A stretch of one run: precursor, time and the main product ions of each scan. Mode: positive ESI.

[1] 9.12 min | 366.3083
85.1004(5)|86.0948(5)|124.9987(6)|184.0747(100)|185.0778(7)|264.2701(59)|265.2748(15)|267.2724(3)|284.2946(9)|357.3008(29)|357.8041(16)|358.3031(3)

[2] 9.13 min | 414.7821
125.0040(6)|143.8869(7)|184.0750(55)|246.0621(6)|264.1252(7)|264.2684(9)|278.1033(9)|293.1520(10)|295.1574(9)|300.1613(7)|302.1586(7)|394.2587(21)|394.7742(9)|395.2592(13)|401.7714(7)|402.2682(8)|403.2747(100)|403.7769(41)|404.2663(22)|404.7737(23)|405.2743(7)|405.7797(9)

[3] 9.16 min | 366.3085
95.0848(4)|124.9999(5)|184.0349(3)|184.0741(100)|185.0779(4)|264.2705(65)|265.2737(12)|284.2970(8)|285.3076(3)|357.3044(30)|357.8079(8)|358.3073(3)

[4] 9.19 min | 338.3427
86.0593(5)|97.0514(6)|100.0729(7)|111.1159(11)|123.1151(8)|139.1131(5)|149.1313(13)|177.1606(5)|181.1589(4)|186.8784(6)|195.1805(5)|219.2086(7)|229.0371(6)|247.2482(9)|261.8961(9)|281.0716(9)|304.3288(9)|315.1430(5)|318.0136(9)|320.0134(5)|321.3078(5)|338.3448(100)

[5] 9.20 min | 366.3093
86.0966(5)|124.9988(7)|184.0739(100)|185.0748(5)|264.2703(57)|265.2753(14)|284.2915(6)|357.3065(33)|357.8120(5)|358.3090(3)

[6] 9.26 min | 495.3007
167.9816(4)|185.8752(3)|204.1447(4)|234.0362(3)|287.0293(4)|291.8884(3)|329.1574(3)|356.9707(6)|362.2179(5)|363.1962(4)|378.7101(4)|389.7697(3)|414.7354(4)|442.9829(3)|447.2305(3)|449.1628(3)|452.2914(3)|457.2299(4)|475.4052(3)|492.5487(4)|493.1795(3)|495.2972(100)

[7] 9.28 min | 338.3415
95.0853(8)|97.1026(8)|99.1174(10)|107.0799(7)|114.0867(8)|121.1054(12)|163.1495(9)|171.0901(8)|199.1199(7)|211.1450(8)|232.8866(8)|239.1030(11)|240.9225(13)|249.1224(9)|290.9206(7)|296.1549(9)|298.3137(9)|299.2842(8)|311.1664(12)|321.3291(8)|336.3386(9)|338.3460(100)

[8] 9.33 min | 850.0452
102.0927(7)|125.9983(6)|184.0757(11)|218.0607(6)|246.9176(6)|264.2740(10)|305.9787(56)|306.9871(8)|404.0604(6)|449.9758(6)|563.9635(9)|649.5162(7)|655.9604(10)|675.9851(9)|753.5808(6)|773.6542(6)|807.9507(13)|808.0019(100)|808.9901(24)|846.2798(7)|846.6057(9)|850.0460(35)

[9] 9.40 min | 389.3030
130.0869(10)|136.9317(9)|143.0047(8)|147.1178(8)|204.9237(15)|245.1021(9)|313.2031(10)|324.2790(7)|341.2088(9)|345.1586(13)|364.8226(7)|370.3119(9)|385.6786(5)|387.1979(18)|387.2491(17)|389.3047(100)

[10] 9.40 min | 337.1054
97.1042(6)|133.1105(8)|135.0401(7)|188.9901(5)|191.1354(5)|200.8731(4)|226.8990(7)|232.8902(6)|240.2312(5)|268.2621(9)|272.8785(8)|335.0891(6)|335.2432(9)|337.1016(100)

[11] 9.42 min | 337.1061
131.0025(7)|165.1305(11)|184.1747(8)|193.1918(8)|199.0565(7)|215.9800(7)|249.0913(6)|251.9116(7)|279.2632(4)|292.8471(9)|296.1390(7)|321.3158(8)|335.1733(18)|335.2343(8)|337.1028(100)

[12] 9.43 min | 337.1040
111.1115(10)|114.0915(11)|139.1093(7)|201.0068(7)|201.1605(12)|214.2182(8)|291.2588(8)|303.3025(4)|308.2941(7)|329.9622(10)|337.1083(100)

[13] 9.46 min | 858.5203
184.0715(11)|185.0810(9)|207.9980(100)|241.9895(9)|268.0050(11)|283.9926(10)|305.9827(33)|559.5257(9)|651.5386(15)|673.4802(9)|673.5278(23)|674.5117(9)|771.5069(14)|772.5410(13)|854.5015(30)|855.5162(26)|855.7860(13)|856.2364(9)|856.4180(11)|856.4949(10)|856.5356(9)|858.5168(48)

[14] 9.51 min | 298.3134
85.0998(10)|95.0853(10)|114.0928(8)|115.9679(6)|125.9647(12)|142.9935(10)|158.1857(5)|203.9086(7)|210.9929(8)|215.8952(6)|231.1031(6)|234.9034(7)|257.2319(8)|269.9246(11)|281.1765(11)|298.3134(100)

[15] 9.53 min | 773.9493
167.0315(13)|175.1339(10)|184.0753(100)|186.0767(30)|204.0907(60)|264.2729(32)|265.2683(12)|275.1035(12)|292.1061(16)|294.3116(17)|366.1376(37)|385.2730(36)|389.3106(21)|392.2952(12)|599.5081(24)|629.5555(16)|630.5427(12)|635.5371(19)|637.5542(31)|638.5580(12)|770.5704(15)|771.5661(11)

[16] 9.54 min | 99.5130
97.0096(61)|99.5135(100)

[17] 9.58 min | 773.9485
117.0923(23)|126.0582(21)|184.0735(100)|186.0806(43)|197.0465(18)|204.0865(79)|264.2693(75)|274.0931(63)|282.2802(18)|292.3008(26)|366.1360(62)|385.2694(20)|389.3065(21)|548.5452(32)|589.5217(22)|599.4999(23)|629.5566(43)|637.5570(52)|638.5712(18)|693.9956(21)|732.5065(18)|770.5795(18)

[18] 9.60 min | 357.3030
88.0770(7)|97.0106(4)|109.1007(7)|162.9089(6)|163.0682(7)|176.0335(13)|184.0733(100)|185.0755(7)|196.1380(9)|235.1323(5)|264.2709(57)|265.2741(5)|266.2816(7)|269.1071(7)|284.2775(5)|284.3013(5)|290.9176(5)|328.8072(6)|355.1192(10)|355.2661(15)|355.3485(7)|357.3021(25)

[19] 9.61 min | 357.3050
86.0990(7)|94.9417(5)|115.9619(5)|124.9947(14)|133.0386(4)|183.1986(4)|184.0736(100)|185.0717(6)|196.9773(7)|236.9971(6)|253.8796(3)|264.2348(5)|264.2715(56)|265.2766(27)|266.2685(6)|282.2852(4)|284.2933(11)|297.1873(5)|325.2612(5)|333.2997(5)|339.1852(5)|357.3018(19)

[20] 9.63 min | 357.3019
85.1016(8)|124.9997(15)|128.1091(7)|132.0464(7)|153.1185(5)|184.0744(100)|264.2702(66)|265.2117(4)|265.2355(5)|265.2752(7)|266.2740(8)|267.2678(9)|284.2966(7)|294.8798(5)|300.3086(6)|317.2732(4)|338.3364(4)|339.8540(4)|355.2426(19)|355.2834(40)|355.3787(6)|357.2992(32)

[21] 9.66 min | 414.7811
181.9529(11)|184.0740(100)|195.9167(10)|201.0388(12)|209.0339(11)|213.9496(14)|234.1752(11)|337.1871(11)|384.2530(17)|386.2681(13)|394.2693(26)|394.9629(13)|398.2990(17)|400.7870(17)|402.7738(11)|403.2701(24)|403.7763(46)|404.2656(20)|411.2796(14)|412.2183(11)|412.8372(11)|413.2713(14)

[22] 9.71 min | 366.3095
86.0897(4)|125.0005(12)|180.8716(4)|184.0741(100)|185.0812(5)|186.0837(4)|204.0893(5)|221.1068(3)|222.2212(3)|256.2610(3)|264.2686(82)|265.2409(5)|265.2777(18)|267.2599(3)|329.2808(4)|357.2043(4)|357.2599(5)|357.3015(53)|357.8060(12)|358.3151(12)

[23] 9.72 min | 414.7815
93.0656(16)|102.0531(15)|134.9891(13)|163.0074(12)|184.0696(100)|236.0416(16)|244.0621(15)|264.2711(13)|270.0126(25)|294.1255(13)|294.1563(44)|301.1745(14)|312.1862(14)|385.2656(42)|394.2496(33)|394.8170(15)|395.7489(19)|403.2096(24)|403.2876(33)|403.7759(58)|404.7634(19)|410.2838(16)

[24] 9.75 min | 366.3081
86.0954(9)|125.0027(8)|184.0424(3)|184.0744(100)|185.0769(7)|264.2707(45)|265.2749(10)|266.2727(3)|284.2897(5)|285.2996(3)|357.1808(5)|357.3009(15)|357.8020(10)|358.8246(6)

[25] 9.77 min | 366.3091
86.1000(7)|123.1177(3)|125.0013(6)|184.0746(100)|185.0812(4)|264.2697(54)|265.2733(12)|284.2928(3)|357.3028(27)|358.3059(5)

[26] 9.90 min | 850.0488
125.0053(5)|133.9864(4)|184.0716(8)|211.0313(5)|215.1207(5)|264.2763(5)|305.9847(16)|306.9851(7)|317.9406(4)|319.9329(7)|359.9535(5)|366.1270(5)|401.1508(6)|655.9745(8)|675.9696(13)|735.5734(5)|808.0005(100)|809.0046(15)|813.5120(5)|818.4794(4)|846.6128(4)|850.0432(41)

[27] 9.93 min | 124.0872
123.0565(30)|123.0913(6)|123.9609(3)|124.0370(7)|124.0872(100)

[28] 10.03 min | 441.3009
147.0734(5)|165.0234(9)|217.9559(7)|243.9297(8)|271.2738(9)|274.0307(7)|297.0054(9)|334.0067(11)|350.1356(6)|360.8177(6)|367.0544(8)|373.8778(9)|397.8011(6)|413.7675(10)|416.2693(6)|418.7046(7)|419.2752(7)|419.8279(7)|425.4248(5)|438.3756(5)|439.2456(11)|441.2944(100)

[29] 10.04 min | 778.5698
79.0538(5)|124.9974(7)|184.0745(100)|186.0761(7)|197.0463(5)|204.0882(8)|264.2694(12)|265.2755(5)|275.0925(5)|292.1013(5)|307.3046(4)|385.2722(5)|387.2898(13)|388.3045(5)|637.5443(6)|637.5788(5)|640.5637(5)|693.9908(6)|774.5430(6)|775.5544(7)|776.5553(7)|778.5719(20)

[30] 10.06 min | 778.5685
121.1030(7)|124.9976(7)|138.0544(6)|146.9824(6)|184.0750(100)|185.0760(8)|204.0863(15)|205.0925(7)|264.2742(10)|265.2715(8)|366.1324(12)|367.1412(7)|387.2884(21)|388.2908(10)|389.3027(7)|392.2932(8)|637.5537(8)|638.5768(6)|774.5641(7)|775.5321(11)|776.5580(11)|778.5638(39)

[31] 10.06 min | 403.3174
129.0668(6)|169.0171(4)|180.9544(8)|185.9347(6)|186.1379(4)|199.0203(6)|208.9187(6)|265.2147(5)|280.8546(4)|284.8127(6)|337.1651(4)|341.1965(5)|343.7702(6)|351.0261(6)|361.1570(7)|363.7799(4)|377.0040(5)|384.6540(6)|385.2814(6)|401.2171(5)|401.3624(11)|403.3178(100)

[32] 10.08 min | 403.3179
158.0785(12)|160.0256(7)|161.0958(8)|165.1416(11)|195.1264(10)|219.0503(8)|219.9387(9)|223.1420(8)|253.0998(6)|260.0053(5)|284.2762(13)|324.8076(10)|343.8068(9)|377.9929(12)|385.2642(15)|395.7662(13)|401.2827(9)|403.3196(100)

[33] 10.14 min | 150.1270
117.9775(12)|124.0896(16)|134.0440(6)|135.0944(12)|142.0544(12)|150.1301(100)

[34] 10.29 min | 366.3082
86.0954(13)|125.0016(13)|138.0617(12)|147.1176(14)|166.1687(8)|184.0742(100)|186.0784(9)|194.1898(10)|204.0869(15)|217.1839(9)|264.2714(33)|265.2688(33)|284.2955(14)|290.8144(10)|298.3192(9)|340.3121(9)|346.8800(13)|349.1992(13)|357.3073(43)|357.8017(25)|358.1045(8)|363.7647(7)

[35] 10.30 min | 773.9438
144.0694(29)|184.0745(77)|185.0677(16)|186.0780(32)|204.0889(79)|264.2696(73)|265.2727(25)|274.0956(43)|282.2859(16)|292.1061(15)|313.2737(19)|366.1383(100)|385.2741(27)|548.5402(51)|549.5574(17)|629.5454(100)|630.5557(56)|693.9884(17)|711.5864(20)|770.5569(35)|770.6766(20)|771.5646(17)

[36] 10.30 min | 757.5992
125.0009(4)|184.0742(100)|185.0762(4)|367.3222(15)|754.5259(6)|754.5775(4)

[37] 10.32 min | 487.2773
107.0858(47)|123.1203(54)|173.9238(47)|189.0029(47)|198.9314(44)|213.0283(64)|219.1746(100)|220.1741(54)|259.1704(88)|259.9796(49)|285.0545(61)|287.9998(46)|289.0803(81)|306.0972(46)|336.1261(64)|354.2349(90)|355.7326(47)|392.3666(71)|446.7404(61)|479.7627(47)|480.2623(75)|481.2655(56)

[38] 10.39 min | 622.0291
87.0455(3)|243.9511(3)|248.9102(2)|264.3126(3)|269.9396(6)|273.0186(2)|277.0804(3)|289.9481(3)|311.9520(4)|331.9547(4)|352.9480(2)|353.2766(2)|415.9724(3)|455.9819(6)|477.9922(5)|540.0126(5)|541.0443(2)|557.3764(3)|558.0203(5)|619.3673(13)|620.3727(5)|622.0290(100)

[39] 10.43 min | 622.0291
117.0935(3)|241.9457(4)|245.9420(3)|247.9357(3)|248.9855(3)|270.8955(3)|311.9509(3)|331.9487(3)|346.7878(3)|393.9819(3)|413.9749(3)|455.9876(4)|475.9989(3)|477.9868(9)|540.0114(4)|558.0164(8)|575.3820(3)|619.3662(20)|619.4429(3)|620.3783(4)|620.4371(4)|622.0294(100)

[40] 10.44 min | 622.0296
125.9899(2)|149.1245(2)|246.9241(2)|247.9304(3)|248.9175(3)|288.9332(3)|290.9245(3)|292.9559(2)|331.9445(3)|334.9447(2)|370.9489(2)|411.9906(3)|475.9931(3)|477.9899(3)|490.9521(3)|531.3090(2)|540.0152(8)|540.9315(2)|598.8140(2)|619.3721(18)|620.3740(3)|622.0304(100)

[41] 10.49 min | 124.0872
119.9593(5)|124.0880(100)

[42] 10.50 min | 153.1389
114.9468(11)|116.9714(5)|132.9589(8)|153.1382(100)

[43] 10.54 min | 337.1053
109.1016(9)|110.9935(5)|119.0485(9)|125.0226(8)|133.0998(8)|139.0783(15)|195.1287(8)|215.1465(11)|268.2683(9)|279.0799(10)|294.8406(13)|321.1143(5)|335.1461(5)|337.1071(100)

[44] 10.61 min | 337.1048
123.1196(8)|166.1315(7)|183.0269(6)|195.1304(10)|213.0935(6)|219.8830(6)|253.0473(5)|289.1740(11)|321.1319(7)|335.1854(10)|335.2261(8)|335.3117(10)|337.1079(100)

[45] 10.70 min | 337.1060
98.0927(10)|137.1316(5)|165.1609(7)|209.1183(9)|213.1426(7)|231.1653(13)|265.0899(10)|283.8816(7)|295.1217(5)|300.9489(6)|317.1879(5)|318.2861(5)|321.3147(13)|335.1817(16)|335.2249(20)|335.3309(8)|337.1068(100)

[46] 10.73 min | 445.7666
86.0973(55)|95.0876(52)|101.0682(42)|155.0059(36)|159.0301(44)|169.0202(61)|178.9995(62)|183.0314(40)|184.0742(52)|185.0745(40)|191.0423(38)|215.0266(52)|229.0201(40)|235.0703(60)|274.8307(51)|276.0891(44)|311.2979(40)|339.1377(44)|351.6919(48)|353.2254(40)|385.1657(56)|443.3312(100)

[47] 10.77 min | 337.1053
135.1144(5)|172.0875(6)|180.9160(11)|197.1281(5)|247.2028(8)|270.0533(6)|290.8123(7)|303.2262(9)|308.0949(10)|335.1747(8)|335.2161(17)|335.2410(11)|337.1084(100)

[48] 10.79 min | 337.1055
99.0851(10)|107.0724(12)|114.0962(12)|135.1160(10)|196.1194(12)|217.0310(5)|235.1212(4)|256.8936(5)|289.8773(8)|291.2523(7)|309.8994(12)|319.2541(10)|321.3098(8)|333.6803(8)|334.1904(6)|335.1526(9)|335.2247(8)|337.1065(100)

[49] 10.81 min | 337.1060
103.0832(4)|139.1166(4)|151.0974(7)|160.0382(6)|183.1106(8)|207.1031(5)|208.8989(5)|220.1361(5)|241.9382(5)|275.2577(6)|296.1488(6)|308.1429(3)|335.1191(5)|335.1469(6)|335.2089(7)|335.2564(5)|337.1034(100)

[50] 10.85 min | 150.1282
91.0578(12)|107.0863(4)|110.0287(5)|132.0994(13)|134.0574(5)|150.1264(100)

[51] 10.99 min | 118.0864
94.9420(5)|118.0867(100)

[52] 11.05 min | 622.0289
104.0722(3)|105.0717(2)|183.8742(2)|243.9454(3)|247.9224(3)|270.9764(2)|308.9373(4)|332.9587(3)|369.3192(2)|475.9901(3)|477.1376(2)|477.9828(4)|540.0098(9)|558.0145(3)|587.0616(3)|604.9182(2)|619.3734(17)|619.4520(5)|619.8830(2)|620.3331(5)|620.3781(8)|622.0319(100)

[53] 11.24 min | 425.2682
81.0691(64)|140.9837(66)|170.9774(52)|184.9819(48)|201.0062(64)|214.0199(50)|224.1458(59)|233.1618(55)|239.1747(48)|283.0999(48)|324.9976(57)|331.1744(48)|351.1851(86)|360.2080(93)|361.2469(50)|369.1970(66)|384.1978(100)|390.7602(64)|402.2681(80)|411.2602(59)|419.2689(50)|423.3345(59)

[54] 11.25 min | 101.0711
79.9943(14)|89.0013(28)|98.0085(40)|101.0700(100)

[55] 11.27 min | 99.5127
88.0044(46)|92.9292(9)|97.0093(100)

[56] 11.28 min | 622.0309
100.0846(3)|186.1228(4)|186.9668(2)|209.0781(2)|243.9416(3)|245.9314(3)|247.8316(4)|270.9406(3)|284.3336(2)|314.9496(2)|331.9567(5)|373.9694(3)|413.9724(2)|470.8441(4)|476.0107(4)|539.9984(8)|579.1453(4)|619.2478(2)|619.3672(17)|619.4122(7)|620.3748(14)|622.0316(100)

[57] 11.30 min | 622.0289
117.0965(3)|138.1110(3)|181.9575(2)|198.0847(3)|204.1296(3)|245.9996(4)|267.9319(3)|267.9554(3)|268.9839(3)|287.9562(4)|329.9674(4)|392.0528(3)|393.9673(4)|415.9734(4)|475.9916(5)|476.9797(2)|540.0252(3)|573.3708(3)|619.3641(19)|619.4402(3)|620.3939(4)|622.0332(100)

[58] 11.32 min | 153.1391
109.0194(10)|135.0759(9)|135.9294(11)|153.1403(100)

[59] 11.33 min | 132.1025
86.0951(30)|90.0537(20)|97.0086(92)|97.0358(12)|100.0123(25)|109.0176(36)|111.0198(82)|112.0183(24)|115.9614(17)|116.9713(25)|117.9632(26)|119.0247(17)|120.0068(24)|120.0259(23)|121.9571(26)|132.1047(100)

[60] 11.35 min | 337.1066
89.0569(17)|138.9803(15)|139.1085(8)|221.0615(10)|256.1883(14)|334.9622(9)|335.1773(15)|335.2338(8)|337.1051(100)

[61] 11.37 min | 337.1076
118.9696(6)|128.1091(4)|149.0534(5)|170.1224(7)|199.1195(6)|278.2391(4)|279.1158(5)|291.1683(7)|321.3121(11)|335.2111(11)|335.3187(6)|337.1047(100)

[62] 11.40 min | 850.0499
87.0440(31)|135.0994(9)|175.1299(6)|184.0693(6)|203.1278(13)|233.1806(11)|247.1749(6)|451.9442(6)|469.2993(4)|510.5819(4)|543.9589(4)|563.9693(6)|674.4747(4)|675.9597(5)|723.4926(4)|782.5748(19)|783.5662(6)|807.9079(8)|807.9969(100)|809.0008(17)|836.4889(4)|846.5784(11)

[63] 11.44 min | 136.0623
80.0480(6)|96.9414(6)|117.9601(8)|136.0598(100)

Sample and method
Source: Mus musculus
MS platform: maXis
Study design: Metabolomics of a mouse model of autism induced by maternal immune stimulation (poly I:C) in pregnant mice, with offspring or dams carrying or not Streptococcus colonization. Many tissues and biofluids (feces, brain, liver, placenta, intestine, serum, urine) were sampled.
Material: brain
Treatment: saline, no Streptococcus
Data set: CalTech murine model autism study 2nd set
